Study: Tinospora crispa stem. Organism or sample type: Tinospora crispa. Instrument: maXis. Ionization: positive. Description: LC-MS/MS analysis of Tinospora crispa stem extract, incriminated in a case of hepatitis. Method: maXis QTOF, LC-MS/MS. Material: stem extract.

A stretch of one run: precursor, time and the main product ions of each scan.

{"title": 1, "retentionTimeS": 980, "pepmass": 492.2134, "mz": [91.052, 116.050, 119.048, 121.066, 161.057, 163.078, 167.074, 173.083, 194.095, 195.094, 201.056, 202.058, 206.894, 210.930, 263.071, 273.071, 284.942, 300.078, 301.785, 305.078, 305.906, 306.770, 311.189, 312.796, 318.224, 322.090, 324.117, 327.034, 328.774, 330.054, 337.107, 338.114, 355.117, 366.104, 389.223, 438.674], "intensity": [12, 13, 12, 38, 12, 20, 13, 11, 100, 13, 11, 12, 15, 11, 12, 12, 12, 13, 13, 23, 14, 13, 13, 12, 12, 12, 14, 13, 12, 14, 18, 34, 31, 16, 18, 12]}

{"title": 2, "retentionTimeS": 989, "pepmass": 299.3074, "mz": [95.084, 95.968, 96.088, 96.960, 97.100, 101.095, 103.075, 104.078, 108.110, 109.102, 117.089, 121.099, 123.117, 125.096, 135.115, 137.008, 142.086, 150.099, 150.135, 165.044, 169.101, 174.889, 178.078, 179.143, 186.888, 189.087, 194.965, 196.940, 201.001, 202.957, 204.881, 219.885, 234.907, 235.870, 255.814, 265.252], "intensity": [32, 22, 28, 23, 21, 21, 87, 17, 34, 40, 26, 100, 17, 37, 37, 19, 24, 20, 21, 24, 22, 27, 21, 25, 23, 24, 21, 17, 31, 19, 27, 17, 22, 22, 19, 21]}

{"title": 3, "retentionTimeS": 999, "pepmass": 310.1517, "mz": [179.085, 189.069, 190.078, 191.084, 193.103, 201.070, 202.077, 203.085, 205.098, 207.079, 208.089, 215.083, 217.068, 218.072, 219.078, 220.081, 221.059, 222.101, 223.110, 229.074, 232.085, 233.096, 234.102, 235.076, 235.102, 236.078, 246.089, 248.108, 249.090, 249.110, 250.099, 251.104, 263.088, 264.102, 265.120, 266.131], "intensity": [12, 25, 15, 20, 11, 8, 23, 24, 7, 5, 11, 7, 16, 100, 36, 19, 9, 6, 8, 5, 6, 86, 52, 99, 29, 21, 7, 6, 10, 6, 74, 13, 6, 5, 38, 10]}

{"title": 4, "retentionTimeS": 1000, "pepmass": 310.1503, "mz": [178.079, 179.086, 189.069, 190.076, 191.085, 192.090, 194.107, 202.076, 203.083, 205.101, 206.074, 207.080, 208.084, 217.065, 217.088, 218.072, 219.080, 220.085, 221.059, 221.096, 222.102, 229.076, 230.077, 232.086, 233.096, 234.103, 235.075, 235.104, 236.080, 237.086, 249.090, 250.099, 251.103, 265.122, 266.124, 267.127], "intensity": [4, 8, 16, 32, 16, 4, 3, 21, 17, 4, 3, 13, 7, 3, 5, 92, 38, 10, 17, 18, 3, 10, 3, 6, 100, 63, 82, 16, 24, 4, 14, 68, 7, 31, 14, 3]}

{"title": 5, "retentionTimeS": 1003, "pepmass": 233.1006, "mz": [95.086, 99.960, 109.935, 113.958, 119.047, 130.922, 131.931, 144.004, 145.998, 170.821, 178.079, 178.144, 178.191, 178.925, 179.094, 181.925, 189.069, 190.079, 190.850, 194.988, 201.068, 201.235, 201.786, 202.078, 204.944, 205.062, 209.023, 209.193, 218.073, 219.079, 220.081, 221.061], "intensity": [19, 18, 18, 13, 13, 17, 29, 9, 16, 4, 37, 3, 3, 14, 3, 11, 100, 79, 4, 16, 15, 9, 3, 27, 8, 10, 8, 5, 38, 24, 11, 13]}

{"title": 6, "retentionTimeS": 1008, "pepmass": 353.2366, "mz": [93.067, 97.099, 102.929, 112.991, 127.070, 130.886, 131.088, 135.107, 138.905, 156.076, 175.008, 181.840, 183.067, 186.831, 187.067, 202.839, 222.996, 226.822, 236.946, 237.891, 242.934, 243.821, 245.885, 259.856, 262.085, 274.976, 275.072, 289.073, 298.895, 301.012, 304.809, 309.901, 313.202, 331.215, 331.722, 351.252], "intensity": [71, 83, 57, 74, 74, 52, 71, 81, 71, 81, 76, 55, 88, 67, 95, 64, 57, 43, 86, 86, 60, 50, 62, 50, 60, 76, 86, 62, 64, 83, 88, 48, 74, 100, 67, 69]}

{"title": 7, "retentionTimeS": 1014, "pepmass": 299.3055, "mz": [88.933, 94.076, 95.086, 97.065, 97.101, 101.058, 103.075, 107.086, 117.092, 121.097, 122.104, 125.096, 127.109, 131.106, 139.007, 145.876, 146.105, 147.115, 148.985, 153.935, 156.882, 157.978, 169.020, 172.903, 175.997, 177.162, 178.891, 189.872, 198.987, 202.869, 209.930, 220.903, 229.215, 230.888, 237.104, 248.895], "intensity": [17, 23, 49, 20, 17, 19, 100, 73, 27, 28, 16, 27, 21, 22, 21, 31, 18, 25, 24, 28, 16, 16, 16, 21, 23, 25, 26, 26, 20, 30, 23, 23, 23, 30, 45, 33]}

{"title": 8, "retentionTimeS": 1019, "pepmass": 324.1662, "mz": [149.115, 159.078, 174.056, 179.087, 190.078, 192.092, 202.077, 203.109, 204.089, 205.098, 206.071, 207.082, 217.085, 218.072, 219.080, 220.085, 221.062, 221.096, 222.068, 222.100, 223.110, 233.095, 233.163, 234.103, 235.075, 235.104, 236.081, 237.087, 243.856, 247.097, 249.088, 250.098, 250.975, 251.105, 265.120, 266.123], "intensity": [5, 5, 5, 7, 14, 5, 15, 5, 6, 6, 6, 8, 6, 75, 17, 14, 5, 21, 7, 5, 6, 100, 5, 68, 70, 19, 51, 9, 5, 5, 5, 83, 5, 21, 51, 14]}

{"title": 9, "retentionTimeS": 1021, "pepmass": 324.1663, "mz": [190.076, 191.083, 192.093, 202.077, 203.083, 204.097, 205.101, 206.074, 207.081, 218.073, 219.078, 219.171, 220.087, 221.063, 221.095, 222.067, 222.100, 231.078, 232.092, 233.096, 234.103, 235.075, 235.105, 236.080, 249.091, 250.099, 251.102, 265.122, 266.126], "intensity": [8, 10, 3, 7, 11, 2, 6, 2, 5, 49, 17, 2, 5, 5, 12, 2, 4, 3, 3, 100, 56, 57, 9, 15, 4, 50, 10, 39, 9]}

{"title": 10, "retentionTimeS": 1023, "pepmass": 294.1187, "mz": [136.990, 138.027, 166.863, 169.931, 170.032, 176.946, 177.853, 178.081, 179.082, 189.067, 190.078, 191.086, 192.090, 193.097, 201.069, 202.079, 202.876, 203.084, 207.080, 208.130, 218.071, 218.097, 219.081, 220.085, 221.094, 229.075, 230.079, 231.081, 234.095, 235.079, 236.110, 245.081, 247.078, 248.087, 249.091, 250.095], "intensity": [3, 4, 3, 3, 3, 3, 3, 8, 7, 7, 25, 99, 25, 7, 11, 13, 4, 11, 4, 3, 5, 6, 100, 14, 4, 13, 8, 5, 3, 6, 8, 3, 5, 3, 98, 29]}

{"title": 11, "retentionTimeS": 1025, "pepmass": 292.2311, "mz": [97.064, 105.071, 119.085, 131.090, 132.893, 136.883, 145.994, 148.896, 150.895, 164.898, 166.899, 177.863, 178.077, 179.101, 180.016, 189.073, 190.078, 191.085, 192.088, 202.079, 203.087, 209.051, 210.906, 216.111, 218.095, 219.080, 220.081, 228.090, 229.075, 230.082, 242.098, 246.091, 249.090, 250.093, 257.967, 276.015], "intensity": [9, 7, 13, 6, 7, 6, 6, 9, 8, 7, 7, 6, 19, 9, 6, 11, 16, 100, 10, 8, 36, 7, 6, 6, 6, 48, 12, 7, 8, 7, 7, 7, 81, 20, 7, 8]}

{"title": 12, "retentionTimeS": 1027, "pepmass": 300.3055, "mz": [94.073, 97.063, 100.915, 100.991, 103.074, 104.078, 107.085, 111.081, 111.117, 117.090, 118.093, 131.106, 132.114, 146.935, 147.033, 150.134, 151.024, 154.130, 160.014, 168.868, 173.013, 176.945, 181.090, 188.870, 190.877, 190.915, 192.908, 194.961, 195.906, 211.101, 217.014, 220.932, 244.168, 244.816, 279.090, 298.250], "intensity": [46, 20, 19, 21, 100, 19, 13, 22, 33, 42, 20, 15, 17, 20, 15, 17, 21, 12, 14, 13, 21, 12, 12, 15, 13, 17, 13, 17, 23, 24, 15, 13, 18, 15, 17, 16]}

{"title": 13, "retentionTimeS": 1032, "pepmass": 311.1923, "mz": [93.035, 93.069, 100.047, 107.049, 109.030, 119.994, 121.102, 123.038, 130.887, 130.935, 137.059, 141.129, 149.058, 153.055, 155.062, 156.997, 161.014, 163.038, 163.120, 165.861, 174.920, 176.087, 176.936, 181.049, 181.122, 185.017, 191.108, 192.109, 201.043, 203.086, 209.117, 210.124, 237.110, 253.246, 254.906, 281.893], "intensity": [7, 7, 14, 14, 7, 11, 15, 10, 9, 10, 19, 10, 8, 27, 9, 8, 11, 9, 10, 8, 10, 10, 11, 8, 8, 9, 13, 9, 9, 12, 100, 15, 15, 8, 11, 9]}

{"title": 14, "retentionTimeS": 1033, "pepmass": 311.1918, "mz": [95.085, 97.064, 105.071, 109.029, 109.100, 111.044, 113.985, 116.966, 118.071, 125.059, 130.999, 135.045, 137.103, 142.077, 145.107, 149.098, 151.939, 153.054, 154.057, 164.123, 165.090, 174.901, 176.925, 177.090, 181.050, 181.122, 182.061, 190.960, 191.070, 191.109, 192.112, 209.117, 210.122, 221.921, 232.907, 237.112], "intensity": [4, 4, 5, 8, 6, 10, 3, 3, 4, 12, 3, 7, 4, 6, 4, 4, 3, 21, 4, 3, 3, 3, 3, 3, 9, 12, 3, 3, 3, 14, 7, 100, 11, 3, 3, 8]}

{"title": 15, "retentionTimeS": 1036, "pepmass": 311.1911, "mz": [95.083, 97.062, 102.090, 107.046, 107.086, 109.103, 111.041, 111.116, 113.096, 121.068, 126.066, 128.061, 135.044, 135.117, 139.076, 140.907, 148.900, 153.054, 155.085, 163.111, 163.142, 181.120, 191.106, 196.109, 209.115, 209.139, 210.120, 221.072, 233.226, 240.859, 242.786, 265.122, 270.895, 276.823, 283.973, 301.952], "intensity": [21, 32, 21, 20, 25, 21, 22, 19, 23, 26, 21, 20, 21, 39, 23, 21, 26, 32, 23, 23, 26, 47, 21, 30, 100, 34, 41, 21, 20, 24, 21, 23, 21, 24, 23, 22]}

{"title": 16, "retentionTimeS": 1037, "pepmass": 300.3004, "mz": [93.070, 97.103, 98.070, 101.938, 103.075, 105.069, 107.084, 109.100, 117.091, 122.104, 132.108, 135.114, 137.967, 140.081, 146.937, 147.116, 156.999, 161.017, 167.082, 168.868, 176.940, 183.053, 185.109, 185.893, 194.946, 197.048, 211.102, 220.179, 223.068, 229.076, 237.934, 252.892, 257.150, 271.011, 274.908, 298.253], "intensity": [25, 27, 23, 19, 100, 22, 46, 76, 59, 22, 22, 31, 18, 21, 17, 17, 17, 18, 22, 35, 26, 19, 24, 19, 18, 30, 16, 18, 16, 32, 30, 20, 25, 17, 26, 20]}

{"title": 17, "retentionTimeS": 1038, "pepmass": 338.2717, "mz": [91.053, 91.096, 103.074, 111.115, 115.116, 117.088, 121.107, 121.123, 129.072, 131.111, 136.976, 137.096, 139.040, 139.110, 149.133, 158.009, 166.863, 167.001, 173.154, 185.891, 187.908, 192.918, 194.942, 204.838, 207.138, 212.871, 257.052, 273.135, 273.791, 285.890, 294.243, 299.294, 302.218, 307.094, 313.883, 324.939], "intensity": [14, 13, 26, 30, 20, 15, 18, 16, 15, 18, 17, 28, 13, 18, 21, 15, 13, 23, 19, 15, 15, 13, 15, 17, 15, 15, 15, 16, 15, 14, 18, 100, 17, 14, 18, 16]}

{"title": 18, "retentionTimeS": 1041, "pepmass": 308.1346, "mz": [95.055, 131.928, 166.075, 171.851, 174.901, 175.862, 178.080, 179.082, 184.832, 189.072, 190.078, 191.086, 192.087, 194.107, 201.081, 202.077, 203.084, 204.089, 207.082, 218.098, 219.080, 220.081, 221.098, 222.063, 229.074, 231.082, 232.088, 236.849, 248.079, 249.091, 250.096, 263.164, 265.140, 266.880, 267.864, 273.153], "intensity": [2, 2, 3, 2, 3, 2, 2, 3, 2, 3, 13, 53, 11, 3, 4, 5, 11, 5, 4, 3, 31, 3, 4, 2, 8, 5, 10, 2, 3, 100, 20, 3, 3, 3, 2, 2]}

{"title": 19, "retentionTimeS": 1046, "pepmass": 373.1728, "mz": [105.068, 111.043, 112.991, 129.071, 131.083, 136.050, 141.070, 144.086, 146.077, 147.082, 149.058, 157.064, 157.102, 159.094, 181.101, 184.083, 188.900, 191.015, 193.099, 201.086, 202.075, 203.133, 204.947, 219.078, 221.089, 229.000, 234.107, 235.112, 245.089, 249.130, 249.902, 259.111, 273.115, 277.120, 281.112, 288.109], "intensity": [32, 31, 32, 42, 29, 27, 32, 66, 35, 35, 40, 29, 100, 39, 28, 37, 35, 65, 30, 28, 29, 33, 37, 27, 30, 33, 35, 31, 39, 48, 34, 28, 28, 38, 41, 43]}

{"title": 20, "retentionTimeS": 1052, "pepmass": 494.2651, "mz": [121.063, 152.944, 171.116, 173.152, 183.120, 185.136, 187.110, 195.113, 230.120, 230.896, 233.134, 252.796, 258.146, 262.102, 264.795, 280.907, 296.852, 312.192, 315.863, 332.782, 355.260, 361.233, 362.784, 370.845, 374.805, 378.805, 378.842, 388.227, 389.229, 416.223, 417.225, 444.215, 445.221, 447.686, 448.245, 463.231], "intensity": [23, 10, 19, 8, 14, 8, 18, 7, 10, 8, 8, 10, 14, 10, 8, 9, 8, 8, 7, 8, 11, 20, 8, 8, 8, 8, 8, 100, 48, 69, 29, 20, 9, 8, 22, 8]}

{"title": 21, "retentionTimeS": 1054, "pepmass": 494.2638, "mz": [115.037, 121.065, 129.051, 148.075, 213.124, 227.140, 236.867, 244.846, 248.123, 251.139, 252.959, 256.911, 259.153, 294.124, 296.162, 307.945, 320.753, 320.804, 334.973, 344.814, 348.954, 371.316, 374.770, 379.787, 382.005, 388.230, 389.230, 390.241, 398.207, 403.822, 416.223, 417.226, 418.927, 430.715, 444.221, 445.223], "intensity": [16, 58, 12, 17, 14, 22, 19, 19, 15, 14, 15, 13, 15, 13, 21, 14, 14, 13, 14, 13, 13, 15, 15, 17, 27, 100, 29, 26, 16, 13, 55, 16, 15, 21, 19, 38]}

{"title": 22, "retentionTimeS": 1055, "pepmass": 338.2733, "mz": [95.083, 97.065, 104.079, 109.029, 109.101, 114.089, 117.090, 123.113, 127.111, 135.116, 136.123, 139.907, 149.136, 159.137, 161.016, 161.098, 163.107, 166.865, 168.858, 170.852, 175.861, 183.956, 184.833, 188.957, 189.961, 202.029, 212.831, 223.983, 237.102, 286.877, 295.190, 296.864, 299.193, 299.296, 309.955, 336.315], "intensity": [22, 63, 37, 33, 22, 25, 28, 28, 30, 100, 30, 29, 21, 56, 24, 37, 25, 24, 26, 30, 21, 22, 37, 21, 39, 23, 32, 26, 37, 29, 23, 26, 22, 99, 22, 23]}

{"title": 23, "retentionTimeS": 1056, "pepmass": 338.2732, "mz": [95.083, 97.064, 101.006, 101.919, 101.948, 102.932, 103.074, 107.083, 116.075, 121.063, 121.099, 135.130, 140.064, 140.916, 164.002, 167.944, 170.955, 176.964, 191.837, 194.923, 196.869, 197.821, 205.836, 206.836, 224.916, 228.009, 230.903, 246.949, 272.854, 282.861, 285.013, 293.183, 299.296, 300.312, 301.303, 336.243], "intensity": [18, 22, 24, 16, 27, 10, 77, 20, 17, 20, 24, 11, 17, 21, 25, 10, 12, 21, 18, 17, 12, 10, 18, 26, 18, 15, 18, 17, 20, 21, 15, 20, 100, 10, 15, 28]}

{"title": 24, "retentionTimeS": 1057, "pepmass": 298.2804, "mz": [94.042, 95.085, 96.997, 97.065, 97.102, 102.978, 103.075, 105.070, 108.994, 109.100, 113.965, 117.091, 118.093, 118.986, 119.084, 121.100, 123.994, 128.961, 133.101, 135.115, 136.119, 137.135, 139.111, 148.933, 153.021, 164.106, 168.942, 172.011, 184.831, 184.861, 199.879, 203.067, 216.040, 240.121, 256.878, 272.230], "intensity": [18, 49, 13, 87, 46, 18, 59, 16, 25, 100, 14, 53, 17, 19, 35, 32, 22, 15, 32, 21, 16, 23, 14, 11, 16, 13, 13, 14, 16, 15, 14, 14, 13, 13, 21, 11]}

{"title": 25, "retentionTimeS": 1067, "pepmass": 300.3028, "mz": [89.061, 90.905, 93.071, 97.002, 97.068, 97.098, 99.043, 103.074, 103.095, 104.081, 105.070, 107.085, 109.102, 114.090, 117.088, 117.958, 118.092, 131.107, 145.017, 149.131, 151.980, 152.890, 153.129, 156.892, 164.917, 171.877, 188.038, 191.881, 216.134, 220.850, 226.016, 238.944, 242.928, 259.036, 267.022, 282.057], "intensity": [20, 20, 36, 23, 39, 38, 36, 100, 32, 54, 24, 30, 25, 23, 23, 22, 23, 44, 27, 33, 25, 26, 49, 27, 26, 20, 21, 25, 21, 20, 22, 28, 20, 32, 22, 23]}

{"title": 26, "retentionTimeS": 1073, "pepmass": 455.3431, "mz": [95.085, 109.100, 129.052, 140.070, 146.018, 158.960, 187.106, 197.010, 213.075, 219.049, 236.902, 237.092, 238.015, 239.162, 240.167, 242.808, 248.079, 251.020, 260.874, 278.208, 282.851, 285.177, 288.063, 295.201, 301.832, 305.008, 320.845, 320.931, 329.117, 339.273, 349.934, 353.406, 358.002, 371.069, 401.230, 412.204], "intensity": [27, 17, 24, 32, 25, 18, 24, 18, 18, 18, 17, 22, 24, 100, 32, 18, 24, 20, 19, 23, 23, 22, 19, 30, 20, 19, 23, 19, 22, 18, 18, 24, 29, 19, 18, 37]}

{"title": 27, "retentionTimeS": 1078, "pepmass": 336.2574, "mz": [95.082, 109.983, 117.090, 123.118, 131.972, 132.939, 145.863, 149.010, 153.984, 162.877, 174.899, 184.991, 192.846, 194.115, 204.956, 208.133, 215.203, 218.878, 229.860, 233.070, 248.077, 252.821, 260.898, 264.776, 265.099, 265.248, 266.198, 271.077, 279.013, 280.908, 282.918, 291.866, 299.294, 316.897, 323.224, 336.260], "intensity": [19, 25, 28, 39, 22, 23, 27, 20, 38, 22, 22, 26, 23, 100, 22, 42, 27, 22, 22, 26, 37, 23, 23, 22, 27, 24, 20, 28, 29, 41, 26, 31, 76, 21, 24, 40]}

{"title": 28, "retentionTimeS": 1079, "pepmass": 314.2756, "mz": [91.054, 95.090, 97.064, 97.994, 101.950, 105.034, 105.936, 107.085, 109.100, 113.975, 121.063, 122.103, 123.113, 124.977, 131.000, 135.076, 147.035, 150.066, 161.999, 163.108, 166.134, 176.993, 177.124, 179.989, 180.030, 186.878, 187.135, 197.950, 204.926, 204.945, 215.095, 216.889, 222.929, 252.072, 257.880, 278.035], "intensity": [48, 33, 41, 50, 27, 52, 26, 100, 49, 22, 27, 22, 27, 23, 25, 20, 24, 37, 29, 30, 34, 22, 27, 20, 27, 21, 21, 21, 28, 20, 24, 30, 21, 32, 24, 21]}

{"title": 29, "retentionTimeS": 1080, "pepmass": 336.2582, "mz": [93.078, 97.064, 116.959, 117.091, 119.091, 123.041, 130.924, 131.106, 139.110, 145.101, 160.865, 166.866, 170.004, 186.907, 187.952, 188.830, 189.982, 197.891, 198.950, 202.928, 208.129, 223.977, 229.116, 230.066, 237.826, 239.799, 239.843, 247.842, 248.889, 262.927, 280.878, 289.028, 299.293, 300.905, 301.135, 312.231], "intensity": [96, 46, 34, 100, 32, 42, 58, 58, 58, 48, 62, 64, 66, 46, 56, 60, 58, 60, 56, 76, 46, 58, 38, 98, 60, 60, 48, 58, 64, 58, 54, 72, 60, 58, 74, 64]}

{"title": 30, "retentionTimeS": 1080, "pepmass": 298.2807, "mz": [91.052, 94.080, 95.087, 97.064, 100.955, 103.074, 104.079, 107.086, 109.100, 117.091, 118.088, 119.084, 121.101, 123.116, 129.093, 130.936, 131.106, 143.984, 151.117, 157.896, 158.928, 161.135, 163.077, 177.160, 187.065, 197.099, 201.929, 202.871, 204.927, 205.006, 215.095, 226.154, 256.207, 264.914, 269.995, 272.121], "intensity": [20, 18, 55, 39, 17, 100, 14, 17, 19, 84, 14, 16, 35, 16, 16, 18, 71, 15, 17, 13, 30, 19, 14, 21, 17, 19, 15, 18, 18, 20, 19, 22, 14, 20, 21, 18]}

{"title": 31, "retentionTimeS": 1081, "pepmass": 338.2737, "mz": [89.938, 103.078, 111.080, 117.092, 121.062, 121.100, 123.117, 125.131, 131.000, 135.003, 135.117, 137.132, 139.116, 145.036, 150.884, 167.049, 174.917, 191.941, 196.984, 201.863, 201.883, 204.898, 225.898, 234.942, 235.912, 237.073, 240.228, 257.246, 262.908, 268.925, 285.876, 296.902, 299.297, 306.070, 309.218, 335.985], "intensity": [35, 81, 97, 78, 38, 31, 38, 46, 40, 39, 33, 26, 49, 32, 47, 44, 64, 25, 38, 35, 42, 100, 43, 32, 35, 35, 42, 36, 24, 26, 42, 36, 62, 44, 24, 51]}

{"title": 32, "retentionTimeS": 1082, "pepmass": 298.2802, "mz": [93.072, 95.086, 103.076, 104.079, 107.049, 107.087, 109.100, 117.089, 119.084, 121.065, 123.114, 124.994, 131.986, 133.062, 133.101, 139.112, 141.128, 142.008, 145.120, 152.945, 156.145, 160.086, 175.149, 179.073, 186.921, 222.144, 229.014, 229.215, 230.000, 244.933, 246.117, 248.988, 255.137, 269.126, 270.891, 296.241], "intensity": [37, 32, 100, 41, 17, 53, 54, 63, 15, 58, 37, 30, 25, 21, 34, 28, 15, 19, 17, 20, 21, 17, 16, 22, 27, 14, 23, 21, 24, 15, 22, 17, 17, 21, 21, 19]}

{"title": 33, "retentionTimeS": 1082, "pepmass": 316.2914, "mz": [91.053, 95.086, 97.102, 99.089, 105.069, 107.086, 109.102, 119.085, 123.082, 123.116, 124.084, 127.002, 129.055, 133.100, 133.951, 135.121, 137.142, 143.141, 147.115, 149.061, 149.132, 152.941, 155.147, 159.117, 159.937, 160.915, 161.131, 174.903, 179.178, 182.986, 187.135, 206.945, 210.940, 213.793, 248.901, 256.265], "intensity": [15, 68, 20, 16, 18, 41, 100, 32, 25, 52, 15, 14, 18, 84, 15, 19, 14, 13, 71, 16, 14, 29, 24, 17, 13, 15, 27, 22, 21, 17, 21, 20, 15, 17, 14, 28]}

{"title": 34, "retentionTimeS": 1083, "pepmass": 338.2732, "mz": [95.085, 103.075, 111.115, 117.094, 121.099, 123.113, 136.120, 146.973, 147.115, 152.022, 158.907, 159.137, 168.862, 171.058, 172.051, 176.976, 179.864, 180.980, 181.157, 181.897, 182.038, 206.932, 210.851, 214.867, 218.871, 234.892, 238.879, 239.092, 247.118, 254.869, 260.911, 263.836, 286.254, 299.294, 299.863, 300.294], "intensity": [72, 100, 30, 26, 58, 35, 23, 21, 26, 23, 23, 33, 22, 37, 33, 22, 38, 27, 26, 31, 35, 22, 23, 31, 35, 23, 27, 22, 66, 50, 26, 24, 34, 86, 22, 30]}

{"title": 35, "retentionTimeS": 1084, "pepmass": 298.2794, "mz": [95.085, 97.063, 97.102, 97.966, 98.104, 98.974, 103.074, 107.048, 107.087, 109.102, 111.043, 111.967, 114.043, 116.054, 117.090, 122.104, 124.941, 125.111, 128.061, 135.117, 141.019, 142.903, 149.095, 156.098, 187.170, 204.874, 204.934, 206.161, 211.101, 217.014, 229.010, 239.801, 257.249, 266.997, 269.852, 283.050], "intensity": [14, 12, 12, 13, 16, 12, 100, 12, 26, 42, 16, 12, 19, 15, 62, 15, 19, 14, 19, 12, 16, 16, 12, 29, 19, 15, 21, 15, 13, 19, 14, 15, 14, 14, 15, 14]}

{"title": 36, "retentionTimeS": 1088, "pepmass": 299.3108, "mz": [93.000, 93.071, 97.102, 103.076, 105.068, 107.047, 107.085, 109.101, 112.922, 116.052, 117.090, 120.091, 121.104, 123.048, 135.115, 140.065, 141.094, 149.054, 149.938, 157.019, 158.060, 158.930, 168.940, 176.855, 188.860, 199.039, 204.879, 208.951, 222.911, 250.836, 254.128, 255.229, 265.131, 266.829, 271.938, 281.177], "intensity": [16, 26, 19, 91, 16, 18, 55, 36, 20, 15, 100, 17, 20, 17, 16, 22, 20, 16, 16, 22, 18, 17, 14, 14, 15, 18, 16, 17, 15, 14, 15, 16, 15, 26, 22, 12]}

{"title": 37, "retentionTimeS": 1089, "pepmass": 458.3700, "mz": [107.089, 115.086, 116.072, 157.084, 168.035, 176.036, 176.983, 184.884, 194.862, 213.980, 225.194, 233.228, 250.179, 252.786, 253.102, 265.117, 269.884, 274.889, 278.987, 293.055, 296.811, 297.100, 326.233, 342.767, 345.869, 353.218, 357.019, 357.879, 367.925, 376.984, 387.197, 404.329, 414.804, 420.203, 421.839, 453.130], "intensity": [42, 27, 100, 30, 26, 29, 37, 29, 33, 27, 34, 39, 30, 35, 30, 28, 34, 42, 28, 27, 32, 33, 27, 44, 34, 26, 26, 29, 51, 33, 29, 29, 27, 27, 30, 36]}

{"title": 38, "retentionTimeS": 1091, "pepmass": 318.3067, "mz": [95.084, 101.952, 107.086, 109.101, 111.106, 117.034, 123.107, 133.034, 137.131, 152.945, 156.175, 163.032, 164.006, 172.931, 176.971, 182.848, 193.875, 205.138, 208.883, 236.974, 240.264, 243.117, 252.272, 253.273, 254.285, 256.263, 262.146, 264.266, 265.270, 266.279, 269.049, 270.280, 277.020, 282.281, 283.281, 300.288], "intensity": [37, 24, 48, 25, 18, 20, 17, 18, 18, 16, 20, 17, 17, 18, 21, 16, 23, 16, 21, 19, 21, 18, 17, 18, 20, 20, 21, 48, 18, 18, 22, 71, 20, 100, 40, 48]}

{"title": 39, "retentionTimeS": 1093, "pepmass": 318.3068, "mz": [93.070, 97.100, 100.077, 101.949, 107.084, 107.904, 108.087, 109.100, 119.086, 121.100, 123.115, 128.060, 135.118, 147.122, 147.949, 156.886, 178.889, 193.912, 206.003, 209.062, 213.057, 214.981, 219.037, 240.267, 247.120, 252.266, 254.288, 255.291, 257.226, 264.267, 270.277, 272.288, 282.278, 283.285, 300.288, 303.879], "intensity": [37, 24, 37, 19, 40, 25, 20, 43, 20, 19, 21, 20, 22, 20, 36, 22, 20, 26, 20, 21, 20, 25, 20, 24, 22, 56, 34, 22, 22, 100, 50, 36, 40, 34, 34, 21]}

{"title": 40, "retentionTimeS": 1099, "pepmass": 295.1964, "mz": [91.056, 95.087, 97.063, 101.023, 105.070, 110.976, 111.079, 111.958, 115.007, 115.053, 119.084, 121.101, 123.040, 124.990, 133.066, 133.100, 135.117, 137.059, 139.110, 151.112, 159.080, 161.095, 165.053, 168.932, 170.042, 175.112, 177.128, 190.051, 193.125, 204.115, 211.096, 221.122, 222.122, 227.097, 229.108, 247.123], "intensity": [16, 12, 13, 44, 45, 14, 19, 13, 17, 12, 18, 18, 15, 27, 32, 51, 17, 73, 31, 24, 13, 17, 18, 14, 14, 100, 13, 19, 26, 17, 18, 24, 13, 14, 16, 28]}
